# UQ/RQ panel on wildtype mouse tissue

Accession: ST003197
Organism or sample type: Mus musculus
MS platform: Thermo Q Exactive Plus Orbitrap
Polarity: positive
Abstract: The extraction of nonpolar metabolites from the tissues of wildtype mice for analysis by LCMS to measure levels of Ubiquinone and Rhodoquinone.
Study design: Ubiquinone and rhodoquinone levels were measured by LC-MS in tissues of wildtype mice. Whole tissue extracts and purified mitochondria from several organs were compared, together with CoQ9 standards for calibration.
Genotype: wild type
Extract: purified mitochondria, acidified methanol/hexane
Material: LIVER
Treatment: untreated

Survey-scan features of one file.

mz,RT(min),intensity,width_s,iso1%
754.550,2.38,2.5e4,5,-
860.534,2.38,2.4e4,5,-
884.530,2.38,2.1e4,20,-
834.553,2.39,1.9e4,1,-
878.585,2.40,2.0e4,2,-
809.585,2.40,5.4e4,2,-
931.525,2.42,1.9e4,2,-
769.333,2.43,1.9e4,3,-
838.530,2.43,2.6e4,17,-
835.543,2.43,1.9e4,15,-
878.584,2.44,2.0e4,2,-
810.591,2.45,5.7e4,1,-
754.551,2.45,2.7e4,3,-
809.611,2.46,5.3e4,1,-
809.585,2.46,5.3e4,4,-
854.580,2.47,1.9e4,1,-
833.598,2.47,2.0e4,2,-
813.547,2.48,4.6e4,4,-
858.522,2.49,2.7e4,2,-
788.620,2.49,2.6e4,4,-
810.613,2.50,5.6e4,3,-
809.612,2.50,5.1e4,1,-
810.592,2.51,5.4e4,1,-
759.221,2.51,2.3e4,14,-
834.535,2.52,2.3e4,3,-
840.546,2.52,2.1e4,9,60
810.614,2.52,5.6e4,2,-
907.618,2.52,4.8e4,151,-
858.515,2.53,2.3e4,5,-
929.777,2.53,2.0e4,3,-
931.517,2.54,2.0e4,1,-
809.612,2.54,4.7e4,1,-
860.524,2.54,2.1e4,1,-
929.756,2.55,1.9e4,2,-
754.554,2.56,3.0e4,7,-
829.535,2.57,2.1e4,6,-
822.462,2.57,2.0e4,1,-
856.541,2.58,2.0e4,1,-
717.528,2.58,2.3e4,2,-
929.777,2.58,1.8e4,2,-
769.448,2.58,3.4e4,2,-
768.848,2.58,3.1e4,2,-
620.505,2.59,1.9e4,1,-
717.533,2.60,2.4e4,14,-
856.530,2.60,1.9e4,1,-
900.745,2.61,2.3e4,3,-
787.605,2.61,4.2e4,12,-
929.764,2.61,3.3e4,5,-
853.529,2.61,2.7e4,4,-
878.578,2.61,2.2e4,12,-
768.848,2.61,3.0e4,3,-
813.517,2.61,5.6e4,2,-
928.775,2.61,5.2e4,8,-
854.574,2.61,3.3e4,6,-
954.786,2.61,2.4e4,8,-
826.545,2.61,2.0e4,3,-
872.712,2.62,3.4e4,5,55
788.513,2.62,2.8e4,13,-
902.760,2.62,2.0e4,9,61
831.573,2.62,7.5e4,6,-
802.538,2.62,7.1e4,5,-
811.612,2.62,4.9e4,5,-
620.515,2.62,4.6e4,2,-
754.549,2.62,4.3e4,10,-
900.733,2.62,2.3e4,3,-
803.538,2.63,3.6e4,5,-
820.593,2.63,3.2e4,20,-
834.603,2.63,3.1e4,2,-
912.566,2.63,2.7e4,105,-
788.640,2.63,4.3e4,8,-
731.545,2.63,2.0e4,12,-
702.542,2.64,2.1e4,28,-
855.569,2.64,2.0e4,4,-
926.520,2.64,2.2e4,99,-
813.523,2.64,4.7e4,2,-
758.233,2.65,2.3e4,1,-
834.573,2.65,2.3e4,1,-
856.537,2.66,1.9e4,3,-
769.448,2.66,2.9e4,3,-
858.512,2.66,2.0e4,5,-
810.614,2.69,5.6e4,3,-
788.639,2.69,2.8e4,2,-
868.483,2.69,2.0e4,30,71
858.524,2.69,2.2e4,1,-
620.436,2.70,2.3e4,4,42
834.537,2.70,2.7e4,1,-
600.503,2.70,2.6e4,1,-
758.227,2.70,3.0e4,24,-
835.544,2.71,1.9e4,3,-
788.639,2.73,2.5e4,2,-
941.477,2.73,1.8e4,1,-
833.586,2.73,2.2e4,1,-
858.510,2.73,2.0e4,5,-
759.219,2.74,2.1e4,12,-
810.590,2.76,5.4e4,3,-
834.552,2.76,2.0e4,1,-
881.516,2.77,1.9e4,5,-
702.544,2.78,2.2e4,63,-
809.584,2.78,5.9e4,6,-
768.323,2.79,2.8e4,10,-
931.519,2.79,2.0e4,1,-
768.848,2.80,2.5e4,8,-
856.525,2.80,1.9e4,1,-
810.591,2.82,5.7e4,2,-
759.220,2.82,2.4e4,82,-
852.527,2.83,3.8e4,5,-
813.540,2.84,4.6e4,2,-
671.532,2.84,6.1e4,4,-
788.513,2.84,2.6e4,23,-
858.511,2.84,1.9e4,4,-
929.761,2.84,2.8e4,7,-
872.717,2.85,2.4e4,7,-
834.606,2.85,2.9e4,2,-
854.576,2.85,2.6e4,7,-
828.549,2.85,7.1e4,6,51
820.595,2.85,2.9e4,14,-
788.640,2.86,3.8e4,4,-
815.533,2.86,2.2e4,2,-
802.539,2.86,6.8e4,5,49
672.532,2.86,3.5e4,5,35
810.611,2.86,8.2e4,6,-
788.618,2.86,2.8e4,2,-
853.526,2.86,2.1e4,12,-
900.733,2.87,2.0e4,1,-
813.544,2.89,4.1e4,2,-
788.640,2.89,2.6e4,1,-
813.557,2.90,4.2e4,2,-
832.248,2.90,2.5e4,103,-
941.485,2.91,2.2e4,40,-
813.564,2.92,4.5e4,54,-
810.614,2.92,5.5e4,2,-
835.530,2.92,1.9e4,6,-
834.556,2.93,2.0e4,2,-
769.448,2.93,2.1e4,1,-
858.512,2.93,2.0e4,5,-
861.540,2.94,1.9e4,21,-
931.520,2.95,1.9e4,4,53
788.641,2.95,2.7e4,2,-
768.848,2.95,2.2e4,3,-
834.541,2.96,2.2e4,2,-
788.640,2.98,2.6e4,1,-
828.533,2.99,2.5e4,5,-
768.323,2.99,1.9e4,2,-
813.574,3.00,4.1e4,4,-
828.536,3.04,2.5e4,40,-
834.546,3.05,2.2e4,6,-
820.590,3.09,2.7e4,10,-
820.596,3.11,2.6e4,42,-
834.533,3.11,2.3e4,3,-
860.521,3.30,2.3e4,6,-
931.530,3.30,1.9e4,12,-
834.523,3.50,2.2e4,19,-
929.774,3.51,2.0e4,22,-
810.525,3.52,4.0e4,23,46
787.627,3.58,2.0e4,4,-
812.565,3.59,7.3e4,14,-
787.509,3.65,2.9e4,4,-
641.549,3.68,1.8e4,47,-
858.509,3.68,1.8e4,7,-
786.503,3.70,6.2e4,15,-
758.228,3.72,3.0e4,63,-
886.550,3.79,2.1e4,58,-
700.574,3.80,5.0e4,7,48
838.543,3.80,2.3e4,18,-
813.551,3.83,4.0e4,10,-
858.515,3.83,2.3e4,46,-
760.219,3.83,2.1e4,88,-
688.513,3.83,2.1e4,5,-
874.533,3.84,2.3e4,26,-
787.633,3.85,2.9e4,7,-
786.487,3.86,3.7e4,3,-
852.538,3.86,2.0e4,5,-
876.557,3.88,6.7e4,126,54
861.541,3.88,2.1e4,58,-
912.571,3.88,2.0e4,14,-
826.543,3.89,2.2e4,2,58
854.569,3.90,4.4e4,6,-
860.519,3.90,2.8e4,11,-
675.568,3.90,2.5e4,2,-
854.576,3.91,4.4e4,10,-
856.588,3.91,3.6e4,7,-
852.558,3.91,3.2e4,6,52
758.216,3.91,2.4e4,10,-
950.756,3.91,2.4e4,9,74
844.531,3.91,2.1e4,4,-
859.538,3.92,5.3e4,208,-
734.574,3.92,4.8e4,13,-
626.523,3.92,4.0e4,22,-
903.575,3.92,3.0e4,14,-
600.509,3.93,3.4e4,116,-
686.544,3.93,1.9e4,4,-
712.487,3.95,5.4e4,10,41
900.557,3.95,4.4e4,13,-
883.535,3.95,3.0e4,17,-
886.549,3.95,2.7e4,10,-
857.514,3.95,2.4e4,27,-
652.537,3.95,2.3e4,8,-
890.591,3.96,3.9e4,155,-
910.564,3.96,2.6e4,9,-
685.398,3.96,2.0e4,6,-
815.696,3.96,1.9e4,13,-
902.575,3.97,5.6e4,19,-
605.548,3.97,4.1e4,20,42
928.590,3.97,2.7e4,10,-
641.554,3.98,4.3e4,14,-
789.619,3.98,3.8e4,7,-
755.568,3.98,3.7e4,13,-
743.552,3.98,3.5e4,26,-
884.544,3.98,3.1e4,6,-
858.509,3.98,2.3e4,4,-
956.793,3.98,1.9e4,12,-
803.547,3.99,3.3e4,7,-
762.221,3.99,3.0e4,7,-
901.563,3.99,2.8e4,13,-
724.531,3.99,2.3e4,5,-
762.277,3.99,2.1e4,6,-
834.614,4.00,7.9e4,14,-
733.562,4.00,6.7e4,17,-
747.571,4.00,6.1e4,18,-
818.589,4.00,6.1e4,12,60
926.761,4.00,2.8e4,12,-
631.558,4.00,2.6e4,53,-
886.567,4.00,2.4e4,6,-
912.772,4.00,2.1e4,10,-
833.589,4.01,8.3e4,14,-
622.494,4.01,6.3e4,7,-
900.746,4.02,7.5e4,12,54
728.565,4.02,7.1e4,14,48
855.562,4.02,2.3e4,14,-
742.539,4.03,7.9e4,17,-
886.759,4.03,4.8e4,10,65
835.615,4.03,3.7e4,14,-
857.522,4.03,3.0e4,5,-
668.507,4.03,2.5e4,3,-
815.535,4.04,4.6e4,15,-
835.599,4.04,3.4e4,7,-
874.745,4.04,2.3e4,3,-
640.473,4.04,1.9e4,4,-
854.574,4.05,3.3e4,14,-
704.535,4.05,2.5e4,14,-
760.474,4.06,5.8e4,7,71
821.605,4.06,4.4e4,16,-
938.440,4.06,2.8e4,4,-
618.425,4.07,2.1e4,9,-
776.580,4.08,6.0e4,5,-
647.508,4.08,4.6e4,5,-
703.539,4.08,3.2e4,18,-
748.558,4.08,3.1e4,8,-
604.392,4.08,2.4e4,7,-
730.569,4.09,7.2e4,4,56
833.440,4.09,3.7e4,12,-
605.399,4.09,2.6e4,14,-
864.513,4.09,2.3e4,7,-
952.581,4.09,2.2e4,9,-
609.490,4.09,2.1e4,6,-
600.472,4.10,7.3e4,26,-
635.463,4.10,7.2e4,10,-
878.501,4.10,6.1e4,12,51
810.504,4.10,5.5e4,7,51
723.508,4.10,4.4e4,17,-
660.489,4.10,4.3e4,16,-
630.460,4.10,3.2e4,7,-
675.500,4.10,2.4e4,14,-
834.455,4.10,2.0e4,3,-
817.447,4.11,6.3e4,14,45
625.393,4.11,2.5e4,7,-
658.507,4.12,7.8e4,20,52
649.384,4.12,7.5e4,3,-
717.549,4.12,4.8e4,7,-
643.523,4.12,3.6e4,6,-
638.656,4.12,3.0e4,9,34
729.535,4.12,2.6e4,3,-
613.512,4.12,2.2e4,10,-
702.405,4.12,1.9e4,8,-
614.481,4.13,7.2e4,22,-
665.461,4.13,6.8e4,15,-
676.411,4.13,6.4e4,7,-
635.991,4.13,4.5e4,12,-
774.596,4.13,4.3e4,19,-
838.647,4.13,4.0e4,5,-
674.503,4.13,4.0e4,12,-
795.456,4.13,2.3e4,4,-
848.635,4.13,1.9e4,9,-
616.466,4.14,4.9e4,32,-
908.543,4.14,3.0e4,11,-
846.622,4.14,2.8e4,12,-
818.611,4.15,3.2e4,11,82
710.593,4.15,2.7e4,6,-
876.669,4.15,2.5e4,7,-
635.476,4.16,7.8e4,5,-
694.026,4.16,5.0e4,13,-
867.666,4.16,4.0e4,9,-
723.524,4.16,4.0e4,4,-
608.478,4.16,3.1e4,12,-
795.437,4.16,3.0e4,4,-
602.465,4.16,3.0e4,4,-
641.472,4.16,2.7e4,10,-
868.148,4.16,2.3e4,11,-
625.487,4.16,2.1e4,9,-
727.568,4.16,2.0e4,6,-
698.528,4.17,5.3e4,12,-
670.511,4.17,4.6e4,8,-
687.552,4.17,4.0e4,14,-
629.510,4.17,3.9e4,9,-
692.538,4.17,2.9e4,8,-
816.622,4.17,2.6e4,5,-
963.592,4.17,2.6e4,4,-
669.521,4.17,2.0e4,17,-
914.641,4.17,1.9e4,7,-
665.009,4.18,5.4e4,12,-
760.575,4.18,4.2e4,2,-
721.460,4.18,2.7e4,4,-
666.562,4.18,2.6e4,8,-
699.513,4.18,2.6e4,8,-
839.649,4.18,2.5e4,4,-
655.378,4.18,2.5e4,14,-
753.492,4.18,2.4e4,5,-
653.537,4.18,2.1e4,4,-
634.980,4.18,1.8e4,14,-
765.066,4.19,7.8e4,11,24
707.024,4.19,7.8e4,13,-
612.504,4.19,7.8e4,14,36
606.472,4.19,6.6e4,12,71
723.045,4.19,5.9e4,11,-
631.359,4.19,5.6e4,8,-
785.584,4.19,5.3e4,13,-
752.060,4.19,5.1e4,7,-
781.088,4.19,4.8e4,12,-
742.563,4.19,4.6e4,6,-
626.487,4.19,4.1e4,8,-
810.109,4.19,3.5e4,14,-
726.552,4.19,3.0e4,3,-
697.506,4.19,2.8e4,9,-
654.499,4.20,8.0e4,2,-
852.124,4.20,3.3e4,5,-
830.622,4.20,3.2e4,7,-
839.119,4.20,3.0e4,3,32
910.703,4.20,2.4e4,5,-
915.680,4.20,2.0e4,5,-
948.705,4.20,1.8e4,4,-
810.575,4.21,5.1e4,4,-
718.555,4.21,3.2e4,8,-
969.691,4.21,2.2e4,6,-
648.983,4.22,6.7e4,12,28
657.517,4.22,4.1e4,4,-
682.501,4.22,3.6e4,6,-
925.681,4.22,3.2e4,9,68
631.467,4.22,2.9e4,12,-
641.490,4.22,2.8e4,3,-
869.685,4.22,2.8e4,4,-
799.579,4.22,2.4e4,8,-
678.003,4.23,7.3e4,12,28
757.581,4.23,3.8e4,5,-
939.507,4.23,3.1e4,5,-
862.630,4.23,2.5e4,6,-
954.709,4.23,2.1e4,6,-
602.447,4.23,2.1e4,6,-
926.675,4.23,2.0e4,4,-
646.485,4.23,1.9e4,6,-
693.020,4.23,1.8e4,15,-
674.518,4.24,7.8e4,4,-
822.605,4.24,7.6e4,10,63
627.454,4.24,6.1e4,2,-
728.585,4.24,6.1e4,9,-
675.525,4.24,5.7e4,4,-
851.625,4.24,5.5e4,10,79
838.635,4.24,5.4e4,11,-
880.639,4.24,5.2e4,7,77
621.440,4.24,5.1e4,10,-
752.074,4.24,5.0e4,5,-
773.431,4.24,4.8e4,25,-
645.517,4.24,4.2e4,8,-
659.519,4.24,3.8e4,5,-
707.208,4.24,3.3e4,3,-
881.294,4.24,3.3e4,9,-
781.611,4.24,3.3e4,4,-
775.593,4.24,2.9e4,11,-
817.603,4.24,2.6e4,10,-
708.029,4.24,2.5e4,9,-
841.535,4.24,1.9e4,3,-
640.553,4.25,5.1e4,10,-
705.494,4.25,4.4e4,10,-
647.439,4.25,4.4e4,4,-
686.402,4.25,4.1e4,12,-
826.684,4.25,3.9e4,4,-
610.510,4.25,3.9e4,5,51
879.283,4.25,3.7e4,10,42
844.625,4.25,3.2e4,10,-
623.523,4.25,2.2e4,5,-
878.664,4.25,1.9e4,9,-
794.087,4.26,6.6e4,11,31
732.552,4.26,4.8e4,3,-
617.474,4.26,3.8e4,10,-
714.527,4.26,3.8e4,4,-
881.655,4.26,3.6e4,9,-
820.622,4.26,3.1e4,3,-
633.991,4.26,3.0e4,14,-
626.499,4.26,2.9e4,8,-
654.484,4.26,2.8e4,9,-
713.559,4.26,2.5e4,6,-
